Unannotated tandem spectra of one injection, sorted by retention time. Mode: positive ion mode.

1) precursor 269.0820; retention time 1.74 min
m/z:80.0490 | i:8
m/z:80.0568 | i:13
m/z:83.0898 | i:5
m/z:119.0907 | i:9
m/z:120.0449 | i:6
m/z:120.0826 | i:6
m/z:123.1169 | i:6
m/z:127.9591 | i:6
m/z:132.0601 | i:6
m/z:133.0652 | i:10
m/z:133.0807 | i:12
m/z:144.0733 | i:7
m/z:149.0726 | i:13
m/z:156.0777 | i:10
m/z:159.1017 | i:6
m/z:161.0733 | i:100
m/z:162.0638 | i:5
m/z:162.0735 | i:6
m/z:162.0874 | i:15
m/z:163.0826 | i:15
m/z:163.0951 | i:6
m/z:177.0704 | i:5
m/z:179.0857 | i:10
m/z:194.0729 | i:6
m/z:209.0954 | i:10
m/z:251.1035 | i:7
m/z:252.0855 | i:17
m/z:264.0961 | i:12

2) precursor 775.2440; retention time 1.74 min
m/z:97.0303 | i:12
m/z:109.0359 | i:8
m/z:117.9407 | i:9
m/z:127.0383 | i:42
m/z:145.0482 | i:29
m/z:145.0563 | i:27
m/z:146.0572 | i:5
m/z:163.0595 | i:11
m/z:229.0754 | i:20
m/z:241.0666 | i:20
m/z:253.0656 | i:5
m/z:259.0843 | i:6
m/z:271.0758 | i:28
m/z:271.0876 | i:30
m/z:289.1026 | i:13
m/z:307.1028 | i:100
m/z:308.1228 | i:12
m/z:313.1471 | i:5
m/z:397.1106 | i:6
m/z:403.1264 | i:8
m/z:475.9281 | i:8
m/z:513.0704 | i:7
m/z:524.0206 | i:15
m/z:543.0780 | i:6
m/z:554.1475 | i:7
m/z:586.9452 | i:7
m/z:604.1036 | i:8
m/z:676.1196 | i:8

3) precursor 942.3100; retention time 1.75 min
m/z:245.0642 | i:8
m/z:472.1586 | i:6
m/z:601.1765 | i:8
m/z:634.2175 | i:5
m/z:658.5404 | i:8
m/z:667.1186 | i:5
m/z:780.7028 | i:6
m/z:781.2402 | i:6
m/z:804.2173 | i:9
m/z:823.1136 | i:5
m/z:867.6609 | i:8
m/z:897.2815 | i:5
m/z:942.3055 | i:100

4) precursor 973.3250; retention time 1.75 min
m/z:97.0339 | i:21
m/z:307.0839 | i:21
m/z:308.0969 | i:31
m/z:378.0326 | i:100
m/z:613.1960 | i:29
m/z:641.6760 | i:21
m/z:667.1321 | i:23
m/z:667.1642 | i:21
m/z:674.2203 | i:22
m/z:722.1660 | i:24
m/z:811.1492 | i:24
m/z:964.1876 | i:59

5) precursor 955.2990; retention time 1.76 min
m/z:145.0493 | i:32
m/z:289.0870 | i:42
m/z:307.0792 | i:39
m/z:307.1120 | i:39
m/z:362.0345 | i:32
m/z:386.1379 | i:85
m/z:433.1350 | i:29
m/z:453.1881 | i:32
m/z:471.1802 | i:52
m/z:614.1863 | i:32
m/z:614.2167 | i:100
m/z:615.1898 | i:31
m/z:631.2343 | i:55
m/z:682.7545 | i:42
m/z:698.6396 | i:29
m/z:777.2383 | i:29
m/z:793.2339 | i:29
m/z:811.2018 | i:37
m/z:821.2361 | i:29
m/z:910.7234 | i:89
m/z:938.2981 | i:53
m/z:938.3267 | i:66

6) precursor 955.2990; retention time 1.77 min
m/z:127.0389 | i:5
m/z:127.0454 | i:18
m/z:284.1680 | i:5
m/z:307.1016 | i:10
m/z:326.0717 | i:5
m/z:444.6994 | i:13
m/z:469.1617 | i:6
m/z:488.1075 | i:5
m/z:579.1752 | i:5
m/z:613.1777 | i:8
m/z:614.2010 | i:10
m/z:633.2150 | i:6
m/z:640.3951 | i:6
m/z:640.6743 | i:6
m/z:654.1785 | i:6
m/z:667.0989 | i:5
m/z:688.6710 | i:5
m/z:723.2249 | i:6
m/z:723.6790 | i:5
m/z:802.0511 | i:10
m/z:831.3162 | i:6
m/z:837.0161 | i:5
m/z:847.3046 | i:10
m/z:847.3586 | i:5
m/z:907.7591 | i:5
m/z:915.2836 | i:9
m/z:933.1175 | i:9
m/z:955.2916 | i:100

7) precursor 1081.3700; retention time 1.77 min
m/z:127.0411 | i:7
m/z:135.0478 | i:5
m/z:199.0652 | i:10
m/z:241.0761 | i:17
m/z:271.0744 | i:12
m/z:289.1033 | i:12
m/z:307.0802 | i:5
m/z:307.1013 | i:100
m/z:308.0969 | i:5
m/z:397.1039 | i:11
m/z:397.1141 | i:5
m/z:433.1387 | i:18
m/z:434.0702 | i:26
m/z:451.1438 | i:24
m/z:469.1564 | i:11
m/z:596.1841 | i:5
m/z:613.1772 | i:10
m/z:613.2056 | i:50
m/z:614.2009 | i:13
m/z:681.2137 | i:5
m/z:721.2168 | i:5
m/z:722.6938 | i:5
m/z:739.2261 | i:6
m/z:757.2317 | i:5
m/z:866.2587 | i:5
m/z:994.1633 | i:5
m/z:1046.9822 | i:7
m/z:1081.3860 | i:24

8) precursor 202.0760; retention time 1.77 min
m/z:53.0387 | i:25
m/z:56.0475 | i:31
m/z:67.0557 | i:39
m/z:80.0467 | i:30
m/z:83.0503 | i:78
m/z:83.0566 | i:23
m/z:85.0603 | i:39
m/z:90.0528 | i:41
m/z:94.0618 | i:30
m/z:94.0680 | i:54
m/z:97.9390 | i:16
m/z:98.0591 | i:100
m/z:109.0712 | i:31
m/z:112.0805 | i:60
m/z:116.9806 | i:16
m/z:124.0727 | i:39
m/z:124.0833 | i:18
m/z:124.9368 | i:18
m/z:136.0766 | i:52
m/z:138.0991 | i:24
m/z:154.0812 | i:35
m/z:154.0892 | i:71
m/z:154.0962 | i:42
m/z:159.0596 | i:19
m/z:161.9127 | i:21
m/z:166.0931 | i:20
m/z:173.0989 | i:16
m/z:184.0925 | i:23

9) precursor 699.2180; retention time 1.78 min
m/z:127.0423 | i:17
m/z:348.1245 | i:17
m/z:421.0565 | i:20
m/z:453.9890 | i:24
m/z:479.9079 | i:20
m/z:493.1001 | i:24
m/z:529.1413 | i:22
m/z:555.0972 | i:18
m/z:611.9592 | i:23
m/z:654.1431 | i:19
m/z:681.2043 | i:100
m/z:681.2297 | i:74
m/z:682.2175 | i:38

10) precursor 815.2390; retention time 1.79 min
m/z:96.0849 | i:3
m/z:140.0644 | i:4
m/z:140.0691 | i:7
m/z:140.0754 | i:5
m/z:186.0714 | i:4
m/z:313.0964 | i:5
m/z:328.0901 | i:3
m/z:346.9880 | i:4
m/z:449.1929 | i:5
m/z:501.1820 | i:3
m/z:510.1225 | i:3
m/z:553.1640 | i:4
m/z:605.6277 | i:4
m/z:722.7167 | i:10
m/z:749.1664 | i:3
m/z:750.1512 | i:5
m/z:783.7268 | i:4
m/z:807.6248 | i:4
m/z:808.5706 | i:7
m/z:815.2437 | i:100

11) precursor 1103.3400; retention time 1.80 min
m/z:690.1536 | i:44
m/z:702.5452 | i:61
m/z:964.0482 | i:100
m/z:1081.2040 | i:51

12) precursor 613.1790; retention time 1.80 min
m/z:69.0290 | i:3
m/z:85.0285 | i:7
m/z:85.0343 | i:4
m/z:86.0336 | i:7
m/z:86.0387 | i:7
m/z:97.0285 | i:15
m/z:97.0368 | i:5
m/z:127.0379 | i:67
m/z:127.0488 | i:11
m/z:128.0432 | i:4
m/z:130.0559 | i:4
m/z:145.0498 | i:100
m/z:163.0582 | i:10
m/z:207.0670 | i:5
m/z:241.0716 | i:5
m/z:253.0622 | i:7
m/z:253.0776 | i:20
m/z:259.0786 | i:3
m/z:271.0879 | i:11
m/z:287.1333 | i:4
m/z:289.0857 | i:9
m/z:289.1374 | i:6
m/z:307.1007 | i:20
m/z:307.1290 | i:3
m/z:373.1204 | i:4
m/z:415.1245 | i:4
m/z:433.1521 | i:5
m/z:452.1877 | i:3

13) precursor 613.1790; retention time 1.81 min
m/z:69.0276 | i:3
m/z:85.0311 | i:5
m/z:97.0289 | i:18
m/z:103.0369 | i:3
m/z:109.0308 | i:3
m/z:127.0389 | i:73
m/z:128.0444 | i:7
m/z:145.0503 | i:100
m/z:146.0520 | i:4
m/z:149.0430 | i:4
m/z:163.0473 | i:3
m/z:163.0583 | i:22
m/z:230.0737 | i:3
m/z:241.0663 | i:16
m/z:243.0975 | i:3
m/z:248.0867 | i:3
m/z:253.0698 | i:12
m/z:260.0879 | i:3
m/z:271.0836 | i:4
m/z:271.0925 | i:7
m/z:288.1223 | i:4
m/z:289.0879 | i:9
m/z:289.0971 | i:7
m/z:307.1000 | i:6
m/z:307.1155 | i:8
m/z:416.1360 | i:7
m/z:451.1740 | i:3
m/z:470.1776 | i:3

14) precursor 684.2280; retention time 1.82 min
m/z:91.0828 | i:16
m/z:111.0491 | i:22
m/z:118.0802 | i:13
m/z:215.9732 | i:16
m/z:282.0030 | i:16
m/z:290.0098 | i:19
m/z:303.0132 | i:21
m/z:306.1166 | i:13
m/z:360.1086 | i:22
m/z:379.1298 | i:18
m/z:381.0807 | i:70
m/z:387.0091 | i:15
m/z:402.0233 | i:16
m/z:414.0226 | i:15
m/z:504.0564 | i:13
m/z:505.0789 | i:45
m/z:522.1951 | i:23
m/z:561.1074 | i:24
m/z:580.1324 | i:13
m/z:603.6974 | i:16
m/z:641.2027 | i:14
m/z:675.7186 | i:28
m/z:684.2260 | i:100

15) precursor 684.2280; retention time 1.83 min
m/z:127.0355 | i:6
m/z:145.0479 | i:14
m/z:157.0421 | i:5
m/z:187.1197 | i:6
m/z:193.1039 | i:6
m/z:213.9948 | i:5
m/z:253.0646 | i:6
m/z:273.0035 | i:5
m/z:350.0169 | i:5
m/z:360.1516 | i:5
m/z:361.0083 | i:5
m/z:376.1194 | i:5
m/z:378.0245 | i:14
m/z:407.1055 | i:5
m/z:422.0508 | i:4
m/z:464.0727 | i:5
m/z:476.0685 | i:6
m/z:523.1810 | i:5
m/z:525.1863 | i:14
m/z:556.7327 | i:11
m/z:565.0822 | i:5
m/z:604.1920 | i:5
m/z:618.2977 | i:4
m/z:675.7001 | i:8
m/z:676.7115 | i:6
m/z:684.2319 | i:100

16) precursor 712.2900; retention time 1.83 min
m/z:145.0547 | i:3
m/z:182.1234 | i:2
m/z:226.1466 | i:2
m/z:244.1571 | i:25
m/z:245.1559 | i:5
m/z:253.0686 | i:2
m/z:321.1329 | i:3
m/z:321.1499 | i:4
m/z:406.2068 | i:100
m/z:407.1065 | i:4
m/z:407.1888 | i:3
m/z:407.2158 | i:10
m/z:416.1113 | i:2
m/z:469.0671 | i:2
m/z:550.2417 | i:4
m/z:551.2522 | i:2
m/z:552.1563 | i:3
m/z:696.1212 | i:2
m/z:703.6993 | i:3

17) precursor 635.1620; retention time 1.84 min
m/z:127.0415 | i:6
m/z:141.0667 | i:5
m/z:145.0456 | i:5
m/z:149.0457 | i:5
m/z:182.0766 | i:7
m/z:224.9946 | i:24
m/z:251.0992 | i:5
m/z:289.0547 | i:5
m/z:293.1138 | i:7
m/z:329.1261 | i:5
m/z:330.0936 | i:7
m/z:331.0553 | i:12
m/z:349.0596 | i:12
m/z:371.1009 | i:5
m/z:415.1311 | i:10
m/z:473.1089 | i:5
m/z:518.7541 | i:6
m/z:567.0407 | i:8
m/z:584.9343 | i:7
m/z:587.1992 | i:5
m/z:635.1714 | i:100

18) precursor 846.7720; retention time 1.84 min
m/z:127.0421 | i:14
m/z:218.0915 | i:14
m/z:284.1363 | i:13
m/z:284.1451 | i:13
m/z:285.1390 | i:14
m/z:308.0997 | i:13
m/z:343.1080 | i:13
m/z:415.1119 | i:10
m/z:446.1887 | i:23
m/z:471.1425 | i:23
m/z:523.2034 | i:11
m/z:533.0121 | i:10
m/z:540.3881 | i:12
m/z:540.6506 | i:12
m/z:637.1509 | i:10
m/z:649.1108 | i:13
m/z:685.1069 | i:11
m/z:693.2203 | i:14
m/z:697.2057 | i:10
m/z:703.1484 | i:13
m/z:744.1307 | i:30
m/z:752.3096 | i:19
m/z:765.6663 | i:23
m/z:810.3028 | i:12
m/z:815.2186 | i:14
m/z:829.3021 | i:13
m/z:831.2182 | i:13
m/z:846.7603 | i:100

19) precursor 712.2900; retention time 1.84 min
m/z:244.1556 | i:28
m/z:245.1589 | i:2
m/z:326.0836 | i:3
m/z:406.2085 | i:100
m/z:407.2031 | i:4
m/z:407.2199 | i:5
m/z:455.9123 | i:2
m/z:550.2464 | i:11
m/z:613.5418 | i:2
m/z:705.2119 | i:4

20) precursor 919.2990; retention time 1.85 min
m/z:97.0295 | i:8
m/z:127.0419 | i:11
m/z:145.0464 | i:5
m/z:145.0531 | i:15
m/z:163.0598 | i:7
m/z:241.0723 | i:6
m/z:253.0759 | i:30
m/z:254.0693 | i:5
m/z:271.0851 | i:16
m/z:289.0969 | i:13
m/z:307.1029 | i:100
m/z:308.1027 | i:6
m/z:308.1165 | i:4
m/z:415.1322 | i:14
m/z:433.1280 | i:11
m/z:433.1431 | i:12
m/z:451.1501 | i:28
m/z:452.1358 | i:6
m/z:469.1542 | i:18
m/z:469.1798 | i:4
m/z:470.1725 | i:4
m/z:559.1912 | i:5
m/z:577.1697 | i:5
m/z:577.1984 | i:4
m/z:613.1957 | i:24
m/z:613.2371 | i:11
m/z:614.2072 | i:4
m/z:765.7212 | i:8

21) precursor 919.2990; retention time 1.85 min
m/z:97.0253 | i:4
m/z:127.0372 | i:14
m/z:145.0494 | i:5
m/z:145.0568 | i:7
m/z:163.0596 | i:5
m/z:229.0745 | i:6
m/z:241.0718 | i:5
m/z:253.0661 | i:16
m/z:253.0772 | i:12
m/z:254.0870 | i:8
m/z:271.0786 | i:24
m/z:289.0889 | i:13
m/z:290.0884 | i:8
m/z:307.1026 | i:100
m/z:308.1036 | i:9
m/z:308.1147 | i:10
m/z:415.1291 | i:8
m/z:433.1387 | i:33
m/z:434.1467 | i:14
m/z:451.1464 | i:7
m/z:451.1640 | i:6
m/z:451.1872 | i:5
m/z:469.1538 | i:12
m/z:577.1719 | i:8
m/z:613.1823 | i:8
m/z:613.2088 | i:28
m/z:614.2054 | i:16
m/z:756.2856 | i:5

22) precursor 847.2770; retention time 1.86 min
m/z:162.0820 | i:3
m/z:203.0563 | i:5
m/z:253.0634 | i:3
m/z:285.1443 | i:3
m/z:503.1006 | i:4
m/z:565.0814 | i:3
m/z:613.1844 | i:6
m/z:613.5383 | i:3
m/z:613.6074 | i:3
m/z:637.1544 | i:4
m/z:642.9697 | i:3
m/z:644.1490 | i:3
m/z:650.1655 | i:4
m/z:654.6754 | i:5
m/z:656.0497 | i:3
m/z:666.0972 | i:3
m/z:668.1235 | i:3
m/z:668.2322 | i:4
m/z:681.1238 | i:3
m/z:686.1907 | i:4
m/z:694.2162 | i:4
m/z:695.2517 | i:5
m/z:714.2047 | i:4
m/z:753.2784 | i:10
m/z:797.2347 | i:3
m/z:829.1727 | i:4
m/z:838.7708 | i:6
m/z:847.2853 | i:100

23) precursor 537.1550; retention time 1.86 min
m/z:69.0349 | i:37
m/z:188.0963 | i:27
m/z:193.0433 | i:23
m/z:232.1492 | i:20
m/z:263.1209 | i:19
m/z:285.0129 | i:24
m/z:329.0880 | i:25
m/z:361.1173 | i:20
m/z:386.0182 | i:23
m/z:393.0751 | i:35
m/z:409.1720 | i:30
m/z:432.4466 | i:30
m/z:440.1447 | i:23
m/z:465.1639 | i:43
m/z:476.0445 | i:21
m/z:491.1480 | i:28
m/z:519.1447 | i:30
m/z:519.1741 | i:100
m/z:520.1821 | i:23
m/z:537.1533 | i:94

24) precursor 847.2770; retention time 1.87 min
m/z:118.0861 | i:3
m/z:127.0383 | i:5
m/z:193.0482 | i:5
m/z:253.0688 | i:3
m/z:271.0844 | i:3
m/z:284.1467 | i:5
m/z:285.1316 | i:3
m/z:452.1039 | i:4
m/z:469.1374 | i:3
m/z:598.2561 | i:3
m/z:613.2022 | i:3
m/z:657.1661 | i:3
m/z:750.7145 | i:3
m/z:751.1614 | i:3
m/z:765.7560 | i:7
m/z:766.9901 | i:7
m/z:777.2609 | i:4
m/z:778.2612 | i:3
m/z:812.2245 | i:7
m/z:847.2787 | i:100

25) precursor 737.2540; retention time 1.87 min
m/z:109.0311 | i:25
m/z:110.0306 | i:23
m/z:127.0407 | i:43
m/z:146.0626 | i:22
m/z:191.0851 | i:24
m/z:216.0652 | i:25
m/z:221.0897 | i:22
m/z:229.0734 | i:68
m/z:239.0909 | i:25
m/z:240.0523 | i:22
m/z:240.0817 | i:35
m/z:251.1105 | i:100
m/z:269.1089 | i:50
m/z:269.1199 | i:39
m/z:293.1115 | i:28
m/z:383.1486 | i:24
m/z:412.1387 | i:32
m/z:413.1545 | i:27
m/z:526.5693 | i:25
m/z:534.5690 | i:87
m/z:640.6743 | i:23
m/z:649.6073 | i:30
m/z:661.2224 | i:32
m/z:664.1336 | i:23
m/z:667.1299 | i:23
m/z:705.1487 | i:55
m/z:719.2477 | i:47
m/z:728.7079 | i:52

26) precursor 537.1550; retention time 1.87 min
m/z:170.0801 | i:83
m/z:173.0424 | i:45
m/z:173.9551 | i:31
m/z:215.0737 | i:34
m/z:248.1055 | i:34
m/z:253.9864 | i:31
m/z:290.0806 | i:31
m/z:309.1106 | i:36
m/z:326.0819 | i:52
m/z:326.9755 | i:79
m/z:339.0446 | i:45
m/z:343.0964 | i:31
m/z:348.1413 | i:36
m/z:361.1060 | i:100
m/z:375.1941 | i:84
m/z:394.0582 | i:31
m/z:409.1324 | i:31
m/z:501.1774 | i:60
m/z:519.1670 | i:66
m/z:520.1782 | i:57

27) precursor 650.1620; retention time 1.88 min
m/z:97.0292 | i:6
m/z:97.0348 | i:4
m/z:127.0420 | i:11
m/z:254.0506 | i:8
m/z:326.0753 | i:76
m/z:335.0573 | i:4
m/z:335.0792 | i:100
m/z:335.0908 | i:30
m/z:336.0731 | i:5
m/z:336.0834 | i:13
m/z:344.0809 | i:8
m/z:363.0583 | i:8
m/z:405.0719 | i:4
m/z:407.0911 | i:8
m/z:479.1220 | i:23
m/z:480.1326 | i:13
m/z:487.1710 | i:4
m/z:488.1290 | i:53
m/z:489.1339 | i:5
m/z:497.1318 | i:6
m/z:525.1111 | i:6
m/z:543.0900 | i:8
m/z:560.1556 | i:4
m/z:569.1470 | i:8
m/z:641.1741 | i:79
m/z:641.1976 | i:21
m/z:641.6756 | i:51
m/z:642.1732 | i:26

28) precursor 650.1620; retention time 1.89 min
m/z:85.0268 | i:5
m/z:127.0394 | i:12
m/z:145.0480 | i:7
m/z:183.0807 | i:8
m/z:254.0482 | i:6
m/z:326.0753 | i:77
m/z:327.1295 | i:5
m/z:335.0816 | i:98
m/z:336.0922 | i:20
m/z:344.0863 | i:25
m/z:345.0975 | i:5
m/z:351.0876 | i:5
m/z:407.0967 | i:5
m/z:479.1182 | i:31
m/z:479.1431 | i:10
m/z:480.1164 | i:5
m/z:488.1256 | i:40
m/z:488.1505 | i:13
m/z:489.1296 | i:6
m/z:492.9700 | i:4
m/z:560.1414 | i:5
m/z:641.1738 | i:100
m/z:641.6779 | i:71
m/z:642.1545 | i:5
m/z:642.1851 | i:25
m/z:642.6664 | i:8
m/z:642.7054 | i:5
m/z:650.1652 | i:7

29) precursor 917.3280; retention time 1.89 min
m/z:127.0365 | i:3
m/z:241.0702 | i:2
m/z:285.1008 | i:3
m/z:287.1289 | i:29
m/z:288.1447 | i:3
m/z:289.0895 | i:2
m/z:307.1063 | i:9
m/z:307.1269 | i:3
m/z:373.1224 | i:2
m/z:431.1670 | i:5
m/z:448.1670 | i:2
m/z:449.1766 | i:43
m/z:450.1625 | i:2
m/z:450.1789 | i:2
m/z:469.1693 | i:2
m/z:593.2188 | i:12
m/z:594.2079 | i:5
m/z:611.2281 | i:36
m/z:612.2324 | i:10
m/z:722.1979 | i:3
m/z:734.2079 | i:3
m/z:755.2692 | i:33
m/z:755.3234 | i:4
m/z:756.2507 | i:2
m/z:756.2729 | i:9
m/z:798.4483 | i:2
m/z:901.9300 | i:2
m/z:917.3284 | i:100

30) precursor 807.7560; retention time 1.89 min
m/z:85.0264 | i:4
m/z:98.0353 | i:6
m/z:145.0511 | i:5
m/z:170.0806 | i:10
m/z:170.0887 | i:28
m/z:188.0968 | i:11
m/z:253.8902 | i:6
m/z:307.1136 | i:15
m/z:350.1546 | i:8
m/z:351.1508 | i:7
m/z:368.1544 | i:7
m/z:369.1702 | i:5
m/z:468.1900 | i:8
m/z:494.1794 | i:4
m/z:511.4238 | i:7
m/z:515.1440 | i:11
m/z:575.1594 | i:5
m/z:620.1645 | i:4
m/z:635.1891 | i:4
m/z:687.7183 | i:6
m/z:688.2081 | i:7
m/z:702.7179 | i:4
m/z:718.2264 | i:7
m/z:798.7572 | i:100
m/z:799.2268 | i:24
m/z:799.2603 | i:53
m/z:799.7661 | i:33
m/z:807.7480 | i:81

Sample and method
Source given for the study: cover crops
Preparation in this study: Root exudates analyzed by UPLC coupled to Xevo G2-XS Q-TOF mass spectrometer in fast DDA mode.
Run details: material: root exudate
Project: CoverCrop RootExudates LCMS/MS DDA
Tags: cover crops
